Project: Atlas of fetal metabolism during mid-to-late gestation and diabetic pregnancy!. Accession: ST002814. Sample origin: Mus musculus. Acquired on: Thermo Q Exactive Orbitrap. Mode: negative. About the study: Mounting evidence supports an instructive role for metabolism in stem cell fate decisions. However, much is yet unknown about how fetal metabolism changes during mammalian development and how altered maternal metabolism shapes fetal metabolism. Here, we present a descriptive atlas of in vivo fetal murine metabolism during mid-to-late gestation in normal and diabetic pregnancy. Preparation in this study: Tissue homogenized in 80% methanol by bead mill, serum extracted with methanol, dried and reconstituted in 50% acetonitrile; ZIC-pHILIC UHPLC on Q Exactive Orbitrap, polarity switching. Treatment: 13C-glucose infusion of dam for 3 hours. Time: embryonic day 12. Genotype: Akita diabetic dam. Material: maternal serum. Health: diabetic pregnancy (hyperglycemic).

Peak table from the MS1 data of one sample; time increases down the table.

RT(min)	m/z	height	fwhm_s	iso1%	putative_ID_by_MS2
12.66	369.1962	1.2e6	20	13	C12H26N8NaO4-
12.66	521.3250	9.7e5	17	24
13.05	187.1185	1.5e6	20	7
13.22	166.0527	9.6e5	14	-
13.87	238.8905	1.4e6	21	-
14.04	318.8565	1.0e6	21	-
14.22	166.0527	1.0e6	60	-
14.45	166.0527	1.1e6	46	-
15.21	166.0527	1.0e6	14	-
15.21	172.9564	6.2e5	123	-
15.39	166.0527	1.0e6	67	-
16.26	100.9840	3.4e6	17	-
16.54	122.9799	7.0e5	23	-
16.54	188.9642	6.1e5	19	-
16.66	665.7751	1.9e6	16	-
16.66	96.9866	1.8e6	26	-
16.66	246.9411	1.4e6	22	-
16.66	122.9509	1.2e6	22	-
16.66	188.9091	1.2e6	16	-
16.66	122.9291	8.2e5	22	-
16.66	188.8680	7.5e5	22	-
16.66	908.7023	7.1e5	16	-
16.66	228.8375	6.6e5	25	-
16.66	359.8899	6.3e5	19	-
16.66	122.9610	6.3e5	25	-
16.66	122.9706	6.0e5	29	-
16.66	188.9306	5.9e5	25	-
16.71	188.9377	1.2e8	25	2
16.71	228.9305	1.1e8	22	2
16.71	122.9658	1.0e8	25	1
16.71	294.9021	7.2e7	22	3
16.71	400.8658	6.3e7	19	5
16.71	334.8947	5.8e7	19	3
16.71	100.9839	5.6e7	19	1
16.71	166.9557	3.7e7	25	2
16.71	162.9584	2.9e7	25	1
16.71	206.9484	2.9e7	25	2
16.71	184.9663	2.4e7	29	2
16.71	140.9764	2.4e7	29	1
16.71	347.8840	2.2e7	19	5
16.71	440.8582	2.0e7	19	5
16.71	367.8801	1.9e7	16	4
16.71	312.9128	1.8e7	22	4
16.71	144.9737	1.3e7	25	2
16.71	506.8293	1.3e7	19	7
16.71	612.7933	1.2e7	16	8
16.71	272.9205	1.1e7	22	4
16.71	171.9587	7.9e6	25	2
16.71	824.7215	5.6e6	16	10
16.71	546.8218	5.3e6	19	6
16.71	277.9233	4.2e6	19	3
16.71	484.8477	4.1e6	19	7
16.71	378.8841	3.6e6	19	6
16.71	268.9232	3.1e6	22	-
16.71	718.7574	2.6e6	16	10
16.71	930.6853	2.5e6	16	9
16.71	145.9818	2.4e6	29	6
16.71	559.8115	2.2e6	16	7
16.71	314.8984	2.0e6	19	-
16.71	237.9308	2.0e6	22	-
16.71	579.8069	1.8e6	16	11
16.71	356.9023	1.7e6	22	-
16.71	99.9999	1.6e6	25	-
16.71	348.3858	1.6e6	19	63
16.71	401.3677	1.6e6	16	-
16.71	343.8946	1.5e6	19	-
16.71	368.3818	1.4e6	19	56
16.71	80.0101	1.2e6	32	-
16.71	165.9717	1.2e6	19	-
16.71	685.7698	1.2e6	16	-
16.71	453.8477	1.1e6	16	-
16.71	632.7880	1.1e6	16	-
16.71	654.7844	1.1e6	16	-
16.71	183.9823	9.7e5	19	7
16.71	652.7856	8.3e5	19	-
16.71	526.8244	8.2e5	16	-
16.71	295.4038	8.2e5	19	-
16.71	738.7526	8.2e5	22	-
16.71	253.9258	8.2e5	22	-
16.71	771.7394	7.5e5	16	-
16.71	590.8114	7.1e5	19	-
16.71	293.9184	6.4e5	22	-
16.71	389.8752	6.0e5	16	-
16.76	122.9818	9.0e5	16	-
16.76	187.9537	8.8e5	25	11
16.76	188.9681	8.0e5	26	-
16.76	228.9710	7.2e5	16	-
16.76	100.9961	6.0e5	12	-
16.81	408.8528	2.6e6	12	11
16.81	355.8710	2.4e6	12	-
16.81	375.8671	2.0e6	12	10
16.81	522.8032	1.8e6	16	-
16.81	628.7671	1.3e6	12	-
16.81	562.7955	1.0e6	12	-
16.81	840.6952	8.1e5	12	-
16.86	310.8761	1.2e7	13	3
16.86	416.8398	8.2e6	13	-
16.86	350.8683	7.7e6	13	4
16.86	456.8322	2.9e6	16	-
16.86	500.8216	1.1e6	16	-
16.86	394.8578	8.3e5	13	-
16.86	328.8864	7.1e5	13	-
16.86	372.8760	6.2e5	13	-
16.91	100.9839	4.2e7	13	-
16.91	204.9118	3.2e7	16	2
16.91	244.9044	1.7e7	16	2
16.91	432.8135	3.1e6	13	-
16.91	366.8421	3.1e6	13	-
16.91	288.8943	3.0e6	16	-
16.91	472.8059	1.1e6	13	-
16.91	222.9223	8.8e5	16	-
16.91	178.9324	7.9e5	16	-
16.91	187.9327	7.9e5	16	-
16.97	138.9398	2.6e7	20	1
16.97	182.9298	1.4e7	20	2
16.97	260.8785	9.4e6	13	3
16.97	72.9681	7.4e6	10	-
16.97	326.8499	5.3e6	13	-
16.97	200.9403	4.7e6	20	2
16.97	156.9503	3.2e6	17	-
16.97	304.8681	2.9e6	13	-
16.97	382.8161	2.1e6	13	-
16.97	118.9559	1.9e6	10	-
16.97	448.7874	1.8e6	13	-
16.97	328.8475	7.6e5	13	-
16.97	388.8500	6.5e5	13	-
17.02	220.8858	2.5e7	17	2
17.02	320.8418	4.5e6	17	4
17.02	342.8236	3.8e6	13	-
17.02	282.8863	1.6e6	17	-
17.02	398.7899	1.3e6	13	-
17.02	464.7611	1.1e6	13	-
17.02	404.8238	9.8e5	13	-
17.02	480.7351	8.9e5	13	-
17.02	442.7795	7.6e5	13	-
17.02	344.8215	7.5e5	13	-
17.02	238.8963	6.1e5	17	-
17.08	276.8523	5.9e6	17	2
17.08	358.7978	3.1e6	13	4
17.08	420.7979	1.7e6	13	5
17.08	458.7535	9.5e5	13	-
17.08	414.7638	9.1e5	13	-
17.14	116.9579	5.3e7	27	1
17.14	236.8598	2.5e7	20	2
17.14	198.9037	2.3e7	20	2
17.14	160.9477	2.1e7	27	2
17.14	154.9138	1.6e7	20	1
17.14	72.9681	1.3e7	20	-
17.14	336.8159	6.6e6	20	3
17.14	298.8601	4.0e6	20	3
17.14	139.9738	3.9e6	27	-
17.14	292.8264	3.4e6	17	3
17.14	216.9144	3.4e6	20	3
17.14	95.9841	3.1e6	27	-
17.14	260.9044	2.7e6	20	3
17.14	436.7715	2.4e6	17	5
17.14	254.8705	1.9e6	20	-
17.14	374.7715	1.8e6	17	-
17.14	398.8158	1.3e6	17	-
17.14	172.9243	1.1e6	20	-
17.14	74.9662	1.0e6	27	-
17.14	474.7272	7.4e5	17	-
17.14	536.7271	6.7e5	17	-
17.14	376.7695	6.0e5	17	-
17.19	116.9915	5.8e5	20	-
17.36	94.9790	1.6e6	290	-
17.72	94.9790	1.5e6	14	-
17.72	204.9119	8.0e5	54	2
17.90	94.9914	6.5e5	53	-
18.02	94.9790	1.4e6	306	-
18.20	166.0527	8.5e5	64	-
18.50	94.9914	7.3e5	47	-
19.04	166.0527	9.4e5	50	-
19.22	94.9914	7.8e5	50	-
19.69	94.9914	7.9e5	14	-
19.93	94.9914	7.9e5	21	-
20.76	166.0527	1.1e6	106	-
21.22	94.9914	7.9e5	70	-
21.97	94.9914	8.0e5	51	-
22.72	166.0527	1.5e6	114	-
22.89	255.2317	1.4e6	20	17
22.89	283.2630	6.6e5	20	20
22.94	166.0527	1.8e6	13	-
23.45	166.0527	1.9e6	31	-
23.75	166.0527	2.0e6	50	-
24.64	166.0527	2.1e6	21	-
25.23	166.0527	2.3e6	35	-
25.69	166.0527	2.4e6	28	-
